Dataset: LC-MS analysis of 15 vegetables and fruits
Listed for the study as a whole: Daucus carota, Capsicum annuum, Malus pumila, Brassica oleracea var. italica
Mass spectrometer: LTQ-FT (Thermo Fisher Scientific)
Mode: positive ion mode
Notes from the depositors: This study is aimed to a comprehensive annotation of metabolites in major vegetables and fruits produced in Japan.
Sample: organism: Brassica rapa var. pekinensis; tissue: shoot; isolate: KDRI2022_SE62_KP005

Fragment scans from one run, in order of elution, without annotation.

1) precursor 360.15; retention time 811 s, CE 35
strong (>30%): 325.95 343.83 343.10 325.21
medium (5-30%): 300.98 129.06 329.14 139.78 228.09 270.93 314.85 289.79 174.98 331.04 233.15 183.06 156.12 226.07 198.92
weak (<5%): 127.88 277.97 272.30 312.46 309.49 197.94 240.99 254.93 180.74 352.25 180.04 276.21 316.03 332.98 147.03 297.02 215.58

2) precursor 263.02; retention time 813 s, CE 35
strong (>30%): 244.97 227.06 147.00 129.97
medium (5-30%): 128.99 216.09 216.96 208.96 83.96 198.96 228.04 134.00 246.07 244.04
weak (<5%): 173.95 181.17 171.94 148.15 253.64 130.89 166.85

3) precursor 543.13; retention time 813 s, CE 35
strong (>30%): 381.08 363.07

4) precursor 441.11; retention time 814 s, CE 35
strong (>30%): 312.05
weak (<5%): 423.17 178.99 366.17

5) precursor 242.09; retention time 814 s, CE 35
strong (>30%): 197.98 180.01 223.97
medium (5-30%): 109.85 151.92 156.02 224.77
weak (<5%): 211.98 137.90 196.20 188.99 206.87

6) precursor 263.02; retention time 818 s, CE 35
strong (>30%): 244.93
medium (5-30%): 217.00 146.93 129.97 228.08 200.08 198.99 226.97 133.90 83.84 208.89
weak (<5%): 215.98 218.01 185.23 202.76 246.19 209.99 193.06 201.98 129.15 186.11 234.86 159.01 173.89

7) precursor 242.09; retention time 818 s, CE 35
strong (>30%): 197.98 223.98 180.02
medium (5-30%): 151.88 109.95 155.92 224.96 206.79
weak (<5%): 188.92 137.89 209.95 211.97

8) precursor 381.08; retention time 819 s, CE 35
strong (>30%): 364.07
medium (5-30%): 220.00 219.02 235.13 200.85 318.14 346.20 201.99 245.30 331.86 354.10 254.30 322.02 291.69
weak (<5%): 364.93 372.97 274.16 156.01 231.21 230.17 339.29 275.99 184.12

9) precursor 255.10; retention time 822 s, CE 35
strong (>30%): 122.85

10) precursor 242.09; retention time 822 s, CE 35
strong (>30%): 223.96 198.05
medium (5-30%): 180.03 224.97 188.85 206.83 151.98 109.96 155.99
weak (<5%): 206.21 209.83 176.84

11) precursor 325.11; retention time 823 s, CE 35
strong (>30%): 268.09
medium (5-30%): 269.15 288.86 306.99
weak (<5%): 270.86 147.01 212.04 162.82 258.82 278.87 144.89 209.07

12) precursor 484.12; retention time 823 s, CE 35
strong (>30%): 355.08
weak (<5%): 409.15 466.08

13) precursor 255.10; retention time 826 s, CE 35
strong (>30%): 122.89

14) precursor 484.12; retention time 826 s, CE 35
strong (>30%): 355.06
weak (<5%): 409.19 466.08

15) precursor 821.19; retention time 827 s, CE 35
strong (>30%): 627.09 803.16

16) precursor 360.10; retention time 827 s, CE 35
strong (>30%): 324.72 135.91
medium (5-30%): 342.95 118.88 342.21 351.10 288.88 244.17 262.12 227.11 341.11 307.05 226.09
weak (<5%): 162.68 180.05 144.98 228.37 189.06 126.90 197.98 245.17 232.03

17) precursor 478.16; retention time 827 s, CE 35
strong (>30%): 460.11 135.91 297.95 324.94 315.77
medium (5-30%): 288.98 442.05 162.98 434.25 304.16 310.05 469.18 306.68 381.10 324.30 276.39 248.30
weak (<5%): 387.66 271.20 424.96 328.26 343.03 443.16 365.43 347.15 175.03 266.13 252.88 373.06 403.73 431.69

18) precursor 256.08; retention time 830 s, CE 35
strong (>30%): 123.82

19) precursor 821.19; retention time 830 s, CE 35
strong (>30%): 627.14 803.16

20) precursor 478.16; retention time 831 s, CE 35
strong (>30%): 135.91 442.13 324.88 460.21 315.82 297.98
medium (5-30%): 348.49 288.70 332.17 459.39 258.92 373.27 469.60 297.30 192.80 398.97 344.38 343.03 461.32 318.99 381.35 208.92 342.17 301.82
weak (<5%): 388.08 244.05 346.21 377.38 347.14 356.17 253.01 144.63 163.12 151.70 416.26 171.05

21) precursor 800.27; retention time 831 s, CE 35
strong (>30%): 782.18 721.16 685.17 417.01 783.16 496.64 544.64
medium (5-30%): 635.18 615.96 671.22 469.78 435.35 654.31 697.19 736.70 563.21 564.57 702.54 491.98 582.35 680.40 294.90 518.85

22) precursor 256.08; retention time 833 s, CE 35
strong (>30%): 123.87

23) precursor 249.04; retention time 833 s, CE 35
strong (>30%): 231.01 119.94
medium (5-30%): 172.84 230.05 147.03 189.04
weak (<5%): 101.80 214.03 239.65 114.69 158.04 147.92 232.19 158.97

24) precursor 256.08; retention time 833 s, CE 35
strong (>30%): 124.87 123.87

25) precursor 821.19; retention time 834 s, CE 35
strong (>30%): 627.14 803.14

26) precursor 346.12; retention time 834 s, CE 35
strong (>30%): 135.91 118.86
medium (5-30%): 328.07 327.12 175.10 310.17 213.97 336.59 233.06 146.99 230.24 215.07
weak (<5%): 213.05 329.11 229.06 314.22 300.13 130.03 184.20

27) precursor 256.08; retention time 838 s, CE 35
strong (>30%): 123.89

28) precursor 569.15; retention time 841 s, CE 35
strong (>30%): 371.88
medium (5-30%): 488.71 209.95 451.86 488.07
weak (<5%): 451.21

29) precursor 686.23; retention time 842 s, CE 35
strong (>30%): 505.80 667.83 557.24
medium (5-30%): 362.05 523.44 444.07 668.57 426.16 554.51 564.00 422.24 570.31 596.11 475.91 555.98 624.43 460.82 459.73 636.56 527.04 574.13 464.07 678.49 379.07 311.91 393.04 485.55 603.96 245.21 458.07 381.41 537.91
weak (<5%): 414.27 571.21 490.99 408.00

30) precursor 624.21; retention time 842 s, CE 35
strong (>30%): 506.82 426.73 309.92 506.10 382.02 490.07
medium (5-30%): 362.08 605.96 461.87 398.72 543.90 459.12 485.16 571.72 553.21 425.71 389.84 606.67 510.02 560.16 579.31 331.95 297.93 333.08 397.81 443.55 326.87 614.81 470.82 344.90 561.32 492.20 370.55 447.20 613.26 588.20

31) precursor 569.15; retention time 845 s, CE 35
strong (>30%): 371.87
medium (5-30%): 488.58 451.68 210.02
weak (<5%): 487.75 326.74

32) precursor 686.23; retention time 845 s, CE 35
strong (>30%): 505.88
medium (5-30%): 564.07 667.75 557.14 513.92 343.82 473.24 425.98 474.58
weak (<5%): 556.26 393.03 587.77 379.50 431.06 487.72 458.24 490.53 341.52 554.84 668.47 342.44 652.46 523.55 422.51 303.27 396.02 552.01 590.10 355.09 510.06

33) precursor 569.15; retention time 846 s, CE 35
strong (>30%): 371.87 373.00
medium (5-30%): 488.38 489.96 451.53 209.97 489.24 462.77 551.31 408.23 244.14
weak (<5%): 407.26 210.93 453.13 552.42 452.41 360.29 327.10 378.49 343.55 212.06 365.21 327.93 468.21 344.22 341.21 308.01 560.27 428.39 403.76 293.20

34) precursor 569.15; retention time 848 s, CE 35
strong (>30%): 371.90
medium (5-30%): 488.76 209.96 451.79
weak (<5%): 487.95 339.16

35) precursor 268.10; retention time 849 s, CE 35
strong (>30%): 135.87
weak (<5%): 204.02

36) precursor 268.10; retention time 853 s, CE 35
strong (>30%): 135.90
weak (<5%): 204.01

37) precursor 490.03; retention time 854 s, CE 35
strong (>30%): 410.11
weak (<5%): 274.05 276.02 472.19 471.47 257.99 333.99 473.21 357.42

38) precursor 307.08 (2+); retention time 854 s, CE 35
strong (>30%): 355.11 129.93 298.55 484.09 275.60 269.63
medium (5-30%): 288.94 242.49 409.07 538.14 272.05 243.10 299.19 485.24 356.13 380.96
weak (<5%): 466.27 261.08 231.12 246.40 179.05 130.99

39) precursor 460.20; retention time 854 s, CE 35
strong (>30%): 279.92 297.89 442.22 362.11 324.85 416.27 259.10 443.18 345.15
medium (5-30%): 450.94 328.16 331.04 313.88 276.72 246.26 339.23 163.02 380.18 239.57 306.44 424.23 366.88 216.20 232.05 197.01 288.27 356.00 245.14 286.14 226.99 244.49 234.16 351.05 202.32 249.26 217.12

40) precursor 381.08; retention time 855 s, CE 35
strong (>30%): 218.94 200.92 362.67 363.35 243.12
medium (5-30%): 264.06 262.88 291.02 259.12 228.04 318.99 317.24 261.13 260.49 371.23 308.23 335.25 320.81 345.13 130.01 251.26 371.84 235.14 159.92 309.28 221.28 312.34 364.17 304.87 328.13 348.47 212.19 315.10 287.22 128.88 252.22
